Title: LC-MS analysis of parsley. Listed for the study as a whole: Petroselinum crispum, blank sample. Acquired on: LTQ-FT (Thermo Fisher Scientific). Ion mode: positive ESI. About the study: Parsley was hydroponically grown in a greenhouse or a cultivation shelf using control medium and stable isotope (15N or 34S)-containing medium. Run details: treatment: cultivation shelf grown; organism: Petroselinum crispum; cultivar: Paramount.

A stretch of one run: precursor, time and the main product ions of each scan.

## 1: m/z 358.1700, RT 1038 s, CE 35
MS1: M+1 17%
295.994 100
295.117 43
260.068 27
209.801 12
313.062 6
208.881 6
323.276 5
296.943 5
150.163 4
256.162 4
278.760 4
196.047 4
260.983 3
271.257 3
178.965 3
255.035 3
116.040 3
244.061 2
350.235 2
241.898 2

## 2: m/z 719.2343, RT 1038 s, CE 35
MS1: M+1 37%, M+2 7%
492.416 100
527.968 80
329.186 76
585.788 73
548.466 67
529.947 48
380.021 41

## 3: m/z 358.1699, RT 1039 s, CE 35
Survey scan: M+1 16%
294.847 100
340.784 52
258.899 28
208.803 11
114.920 7
258.035 5
226.066 3
132.952 2
178.787 2
150.049 2

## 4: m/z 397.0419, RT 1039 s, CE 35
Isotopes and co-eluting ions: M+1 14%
307.035 100
379.137 91
335.099 70
263.006 67
351.055 59
261.021 58
280.871 52
248.921 51
272.987 13
308.928 10
289.104 9
378.449 9
360.830 8
333.217 6
290.981 5
366.114 5
216.936 4
315.067 4
278.913 3
276.957 3
367.219 3
186.914 3

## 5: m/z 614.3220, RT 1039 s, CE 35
438.108 100
596.413 45
479.344 36
582.723 29
480.237 26
564.928 24
444.306 21
594.002 16
532.788 14
392.056 14
407.963 14
467.450 8
282.911 8
183.941 3

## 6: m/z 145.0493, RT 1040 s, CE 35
126.924 100
98.929 26
84.960 4
97.000 3

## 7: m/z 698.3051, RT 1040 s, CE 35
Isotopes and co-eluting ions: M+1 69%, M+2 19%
607.584 100
521.941 55
533.895 45
225.112 26
680.256 25
679.320 24
601.061 19
369.203 11
446.099 7

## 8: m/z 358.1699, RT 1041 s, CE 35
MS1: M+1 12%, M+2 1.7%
295.018 100
340.966 33
258.887 29
340.356 28
294.258 20
208.876 14
115.014 6
258.207 5
226.040 4
276.884 3
240.980 3
150.047 2

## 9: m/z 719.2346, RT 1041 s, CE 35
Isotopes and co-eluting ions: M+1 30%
585.346 100
613.147 76
527.307 54
469.239 53
583.842 42
496.898 32
673.605 30
395.264 23
539.081 18
621.085 18
525.588 17
615.004 13

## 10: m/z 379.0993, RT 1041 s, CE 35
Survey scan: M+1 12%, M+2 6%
336.064 100
362.375 23
339.215 12
361.201 11
251.073 8
271.199 7
299.163 6
289.005 6
300.891 6
247.013 6
231.212 5
222.950 5
259.145 5
304.990 4
183.859 4
208.806 4
332.962 4
216.046 4
218.081 3
306.192 3
318.321 3
245.003 3

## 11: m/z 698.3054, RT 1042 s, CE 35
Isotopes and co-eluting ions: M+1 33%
494.724 100
432.479 86
502.469 32

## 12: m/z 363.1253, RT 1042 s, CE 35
345.031 100
275.003 34
283.109 31
231.089 30
333.337 29
315.012 27
303.006 23
281.926 22
281.011 21
344.237 17
317.011 16
259.116 15
301.103 14
346.029 13
272.986 12
247.020 10
326.207 10
182.923 9
261.058 8
237.157 8
319.173 7
353.906 7

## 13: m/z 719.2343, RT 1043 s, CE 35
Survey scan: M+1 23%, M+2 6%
511.083 100
615.098 66
527.196 44
637.435 41
363.259 37
585.249 35
548.164 33
377.097 27
355.427 24
689.900 14
435.275 13
682.709 13

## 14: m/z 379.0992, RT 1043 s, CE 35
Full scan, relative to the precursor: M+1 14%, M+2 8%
362.981 100
319.064 22
345.107 21
219.092 16
200.908 12
290.749 12
275.043 8
335.026 7
251.017 5
336.986 4
246.903 4
129.974 4
265.045 3
276.953 2
321.003 2

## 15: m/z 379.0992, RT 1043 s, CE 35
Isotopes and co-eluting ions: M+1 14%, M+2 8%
336.132 100
361.149 59
289.043 47
276.964 45
333.168 26
335.367 24
362.188 24
233.211 19
314.116 19
265.057 15
251.167 15
243.113 12
217.082 11
318.145 11
244.949 10
301.175 10
230.863 10
258.161 8
349.097 8
356.341 8
287.221 8
350.176 7

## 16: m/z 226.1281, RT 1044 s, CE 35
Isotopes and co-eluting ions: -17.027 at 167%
208.946 100
208.127 24
163.067 10
190.878 7
180.107 5
198.098 2

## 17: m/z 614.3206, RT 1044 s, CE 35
438.008 100
480.257 64
541.295 51
516.075 30
548.143 24
392.230 19
516.914 18
460.218 18
461.096 18
273.770 17
377.742 16
551.949 12
311.259 12
323.039 7
362.256 6
234.895 5
467.078 5
485.883 4
356.103 4
526.362 4
270.937 4
524.058 4

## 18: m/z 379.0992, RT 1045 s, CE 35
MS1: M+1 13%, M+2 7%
362.987 100
201.040 24
319.043 23
345.095 19
219.128 17
337.105 13
290.878 13
246.744 9
335.157 8
275.120 8
321.113 7
316.183 6
130.081 5
265.136 5
291.965 3
288.935 3
306.914 2
263.132 2
353.209 2

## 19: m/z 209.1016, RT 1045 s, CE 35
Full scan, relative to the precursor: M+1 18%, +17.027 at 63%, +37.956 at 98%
162.831 100
191.120 24
168.039 15
145.029 10
181.096 6
177.075 5
164.942 4
149.051 3
167.041 2
193.008 2
173.062 2
152.971 2

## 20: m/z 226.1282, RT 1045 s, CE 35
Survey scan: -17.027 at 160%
208.910 100
162.916 14
180.174 7
190.828 5

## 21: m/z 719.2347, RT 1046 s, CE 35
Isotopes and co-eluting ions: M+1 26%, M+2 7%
703.256 100
587.127 74
574.646 57
425.174 52
512.918 49
409.385 43
673.608 29

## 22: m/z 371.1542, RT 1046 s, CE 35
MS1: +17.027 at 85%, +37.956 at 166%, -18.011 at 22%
237.062 100
353.175 90
309.043 82
281.026 81
325.092 73
254.961 31
355.123 26
290.018 25
335.022 24
208.853 19
280.315 12
177.028 12
362.277 12
327.103 11
259.179 9
240.821 9
128.843 9
310.979 8
304.803 8
295.118 7
265.243 7
283.207 7

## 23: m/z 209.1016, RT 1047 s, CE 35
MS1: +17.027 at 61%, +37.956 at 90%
162.911 100
191.040 33
167.960 15
144.976 7
177.030 5
167.049 5
181.065 5
192.980 4
165.061 3
173.085 2
153.040 2

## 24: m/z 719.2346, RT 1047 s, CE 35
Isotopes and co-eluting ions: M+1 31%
587.251 100
623.240 79
468.913 73
513.070 51
589.344 45
702.385 43
381.139 29
379.020 27

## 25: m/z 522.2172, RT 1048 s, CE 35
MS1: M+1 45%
182.071 100
165.061 12
505.105 5
314.039 5
424.075 4
285.862 4
477.913 4
351.237 4
362.987 4
352.202 3
398.138 3
393.008 3
168.976 2
476.253 2

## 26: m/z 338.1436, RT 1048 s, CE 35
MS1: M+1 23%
129.950 100
291.877 69
250.159 16
320.232 13
176.046 12
209.069 11
329.149 8
321.222 5
234.142 4
276.088 4
294.974 4
263.991 4
175.143 4
162.946 4
314.862 3
294.085 3
133.964 3

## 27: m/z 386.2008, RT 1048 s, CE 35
339.991 100
294.178 86
282.203 84
295.216 67
182.170 52
343.252 47
298.937 39
348.148 26
298.259 25
134.176 22
344.818 21
366.095 21
189.836 19
209.122 19
118.025 18
251.936 17
319.323 17
253.761 17
317.669 15
342.276 15
126.887 14
314.661 14

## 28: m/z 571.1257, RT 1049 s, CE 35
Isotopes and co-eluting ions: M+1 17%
395.213 100
553.119 36
363.158 16
379.186 15
365.110 12
394.311 8
437.204 6
535.085 5
401.355 4
408.970 3
393.249 3
482.956 3
451.194 2
511.071 2

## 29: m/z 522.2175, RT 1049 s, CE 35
182.073 100
165.041 22
392.902 6
418.044 3
352.099 2
263.248 2

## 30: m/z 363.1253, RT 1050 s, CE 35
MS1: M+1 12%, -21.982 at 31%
345.216 100
315.197 81
273.175 53
231.138 49
259.097 47
275.029 40
333.166 40
317.100 38
300.991 35
344.140 29
283.071 27
281.237 27
261.102 21
253.062 17
272.140 17
296.294 14
291.055 13
198.959 13
224.912 13
237.108 12
218.993 12
247.097 11

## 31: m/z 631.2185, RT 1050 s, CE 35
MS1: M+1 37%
454.917 100
423.088 61
439.032 28
623.188 26
457.093 14
379.196 13
291.282 12
499.007 12
469.261 11
343.247 11
467.081 10
481.425 9
612.351 8
564.824 8
395.056 7
462.984 7
451.087 6
464.354 5
288.978 5
614.065 4
533.064 4
437.201 3

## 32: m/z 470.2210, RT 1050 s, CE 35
424.163 100
275.991 15
378.148 12
335.888 8
452.275 5
382.272 3
322.061 3
308.032 3
360.062 3

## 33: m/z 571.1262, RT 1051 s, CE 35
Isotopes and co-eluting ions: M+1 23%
395.173 100
553.083 33
437.103 13
397.126 11
363.207 9
379.008 7
365.045 7
321.110 4
467.087 2
381.404 2
272.985 2
535.062 2
442.278 2

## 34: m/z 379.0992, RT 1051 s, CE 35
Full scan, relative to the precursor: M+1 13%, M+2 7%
363.128 100
201.025 30
218.954 21
344.995 21
319.019 19
247.081 13
291.022 11
337.070 9
130.011 8
233.185 7
264.767 6
251.042 6
313.782 4
300.254 4
277.232 3
261.222 3
352.957 2
317.102 2
316.387 2

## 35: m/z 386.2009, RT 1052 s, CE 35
368.037 100
282.283 68
182.230 66
340.103 49
259.018 45
340.802 40
254.044 32
324.170 31
344.916 26
298.151 26
355.714 24
314.254 23
208.161 22
311.177 19
148.058 15
252.154 15
283.976 14
295.010 14
363.164 13
319.212 13
321.306 12
209.214 11

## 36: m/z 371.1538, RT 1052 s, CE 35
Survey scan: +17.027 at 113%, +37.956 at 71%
280.870 100
353.203 88
237.049 69
325.004 56
309.042 48
355.206 43
254.895 39
327.151 33
311.134 23
177.156 20
208.945 19
334.837 16
328.172 13
133.047 12
119.125 9
351.294 9
326.309 9
354.093 9
195.167 8
191.051 7
339.339 6
217.201 5

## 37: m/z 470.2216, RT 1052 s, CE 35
424.068 100
276.019 14
378.059 9
322.082 5
381.949 4
335.969 4
294.117 3
425.859 3
360.219 3
290.908 3
387.924 2
341.189 2

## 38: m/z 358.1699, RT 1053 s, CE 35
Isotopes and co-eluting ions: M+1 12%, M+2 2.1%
342.897 100
325.049 98
341.806 26
288.960 19
297.044 13
306.933 13
295.903 11
271.221 10
180.054 10
258.865 9
198.106 9
162.872 8
276.758 7
144.920 6
126.905 5
255.925 4
351.228 3
211.884 3
114.930 2
269.978 2
337.094 2
293.160 2

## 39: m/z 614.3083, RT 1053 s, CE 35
437.807 100
438.516 37
362.178 24
452.305 19
517.952 17
410.694 11
524.174 9
359.277 9
272.825 8
406.363 6
433.861 6
479.436 6
407.905 6
548.876 6
362.809 5
552.531 3
332.004 3

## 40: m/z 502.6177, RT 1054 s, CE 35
398.024 100
367.932 58
294.027 39
293.108 32
485.242 30
484.301 28
322.148 17
442.133 15
339.062 12
328.719 12
268.878 12
373.079 12
479.823 11
411.781 9
310.147 9
305.172 8
307.813 8
443.273 6
341.200 5
326.342 5
449.008 5
395.816 4

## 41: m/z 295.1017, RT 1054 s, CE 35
228.110 100
205.144 86
214.076 69
271.240 63
259.126 42
277.271 30
114.926 29
248.985 27
272.049 22
132.966 21
97.092 19
145.033 18
241.100 15
190.158 14
162.876 10
206.204 8
247.049 8
253.099 8
174.065 8
207.055 8
121.073 7
127.132 6

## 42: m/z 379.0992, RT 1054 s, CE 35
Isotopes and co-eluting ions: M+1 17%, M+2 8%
363.087 100
219.076 24
345.078 21
201.012 19
319.104 15
290.982 8
247.152 8
336.043 6
130.073 6
275.148 5
290.074 5
251.104 5
336.915 4
277.155 4
316.056 3
335.154 3
283.232 2

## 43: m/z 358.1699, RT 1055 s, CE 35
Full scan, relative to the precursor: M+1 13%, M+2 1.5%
324.944 100
342.980 72
288.956 21
324.220 18
294.096 18
342.106 16
341.373 13
306.828 12
297.020 12
162.905 10
271.242 9
197.979 8
296.148 7
295.214 6
127.082 5
180.079 5
144.991 5
258.940 4
276.298 4
313.924 3
276.945 3
210.771 3

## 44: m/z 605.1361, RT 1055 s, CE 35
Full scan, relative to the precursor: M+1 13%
397.121 100
471.207 10
587.110 3
263.167 2
559.062 2
378.875 2
443.304 2

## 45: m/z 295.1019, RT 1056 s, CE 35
228.127 100
213.999 66
205.002 65
277.046 49
114.977 45
259.013 35
249.165 31
144.941 25
133.014 19
276.253 18
240.859 17
189.953 14
96.953 14
232.782 12
162.990 8
251.169 7
220.133 6
176.975 6
178.812 5
169.014 5
235.203 5
229.220 5

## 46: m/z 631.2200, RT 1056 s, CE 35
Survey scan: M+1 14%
455.190 100
422.996 61
497.051 45
613.130 32
403.254 30
533.085 28
419.028 24
410.223 18
526.380 16
571.249 14
308.265 12
584.900 11
450.545 11
437.114 11
436.075 10
439.214 9
404.650 8
317.383 5
566.895 5
428.282 4
426.348 4
280.159 4

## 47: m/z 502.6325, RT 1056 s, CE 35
293.944 100
397.351 56
398.796 54
483.953 51
367.292 32
473.841 32
321.136 32
310.914 28
404.290 25
435.740 25
364.168 23
456.035 19
398.026 19
253.243 18
219.867 17
368.207 17
399.667 14
175.090 14
148.928 13
295.316 13
482.118 13
427.235 12

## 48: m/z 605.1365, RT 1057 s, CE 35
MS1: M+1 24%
397.080 100
471.141 5
395.276 4

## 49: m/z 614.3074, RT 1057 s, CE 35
438.110 100
481.816 28
564.646 13
480.355 12
460.908 7
333.769 6
223.923 6
359.957 6
392.250 5
482.989 3
552.337 3
451.003 3
595.556 3

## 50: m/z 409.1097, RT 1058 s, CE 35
363.097 100
391.003 63
260.917 20
304.794 18
345.031 18
321.135 11
247.010 8
187.024 7
372.992 6
275.076 6
347.132 6
319.031 4
349.108 4
292.690 4
317.091 4
302.864 4
262.785 3
282.036 3
279.025 3
130.060 3
310.047 3
307.097 3

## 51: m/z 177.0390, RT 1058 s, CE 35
140.916 100
129.017 7
94.951 6
158.819 5

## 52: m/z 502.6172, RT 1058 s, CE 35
367.964 100
293.143 34
398.079 31
396.307 30
294.159 29
399.163 27
439.184 25
340.068 21
437.336 20
484.510 19
310.887 17
336.661 15
397.396 15
309.005 14
369.154 14
203.827 14
413.131 14
443.056 14
306.832 11
312.106 10
220.093 10
378.915 10

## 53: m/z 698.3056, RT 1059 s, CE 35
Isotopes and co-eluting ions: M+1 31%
530.175 100
566.050 80
567.873 60
569.060 33
595.787 30
483.719 27
682.556 26
492.195 21
474.840 19
535.175 19
681.807 14
487.792 14
337.138 12
520.494 10
511.252 10
524.070 8
361.683 7

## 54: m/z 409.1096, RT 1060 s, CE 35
363.154 100
391.065 57
304.277 23
345.054 22
261.005 17
346.995 10
247.083 9
349.113 9
275.037 8
305.008 7
280.090 6
318.676 6
372.892 6
262.864 5
320.999 5
303.238 5
378.997 4
278.928 4
217.023 4
281.104 4
386.716 3
287.111 3

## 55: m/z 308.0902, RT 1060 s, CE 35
178.981 100
161.981 23
233.083 16
290.033 13
220.038 4
143.915 3
262.020 2

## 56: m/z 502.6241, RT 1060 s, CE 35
398.137 100
368.057 43
368.854 28
455.393 28
292.953 24
458.241 20
182.141 19
484.775 19
391.236 18
357.247 18
413.145 14
456.170 14
294.227 12
466.251 11
405.172 10
277.146 9
375.167 8
366.237 8
470.532 8
332.283 8
175.223 6
340.420 5

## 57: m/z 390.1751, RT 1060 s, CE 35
286.067 100
182.073 52
302.037 24
323.993 11
165.049 7
197.157 6
330.079 6
372.096 6
360.183 6
135.970 5
367.366 4
209.070 4
307.318 4
220.010 4
362.918 3
241.918 3
348.964 3
177.029 3
277.264 3
163.148 3
303.980 3
344.013 3

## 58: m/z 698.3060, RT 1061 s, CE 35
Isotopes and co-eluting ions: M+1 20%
535.314 100
360.195 71
553.361 49
511.422 36
526.109 21
565.911 21
448.179 17
682.310 15

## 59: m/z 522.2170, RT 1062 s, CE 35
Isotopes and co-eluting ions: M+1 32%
182.080 100
183.051 73
164.931 33
505.182 17
352.981 15
476.972 14
314.966 13
166.061 11
463.216 8
459.224 8
379.078 6
403.350 6
286.737 5
345.152 5
513.369 5
392.846 5
456.287 5
425.172 4
313.992 4
433.167 4
361.094 4
395.413 4

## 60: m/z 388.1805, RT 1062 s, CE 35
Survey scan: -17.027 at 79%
208.773 100
324.975 48
370.678 46
370.033 35
300.115 31
342.154 18
162.929 16
144.988 12
137.975 11
369.231 11
367.985 10
353.084 10
315.905 9
321.088 8
343.290 8
306.795 7
219.087 6
330.302 5
121.104 5
292.172 4
366.701 4
225.978 4

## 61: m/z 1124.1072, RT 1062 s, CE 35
880.246 100
992.358 52
881.123 32
667.074 31
342.930 11

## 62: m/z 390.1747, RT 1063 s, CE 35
286.137 100
182.080 95
302.056 35
165.083 11
162.881 9
372.148 6
241.908 6
349.381 5
346.027 5
133.110 4
324.274 4
135.987 4
145.009 4
176.955 4
140.832 3
147.018 3
137.941 3
114.987 3
359.727 3
367.024 3
365.204 3
220.062 3

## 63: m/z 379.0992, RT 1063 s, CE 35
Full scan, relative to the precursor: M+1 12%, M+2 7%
361.025 100
181.056 51
247.077 42
289.011 37
334.971 36
306.376 35
333.088 29
360.073 27
317.132 24
277.032 23
337.355 19
256.010 14
231.070 13
275.050 10
290.156 10
291.043 9
219.112 9
362.125 8
319.250 6
177.185 6
343.083 6
229.172 5
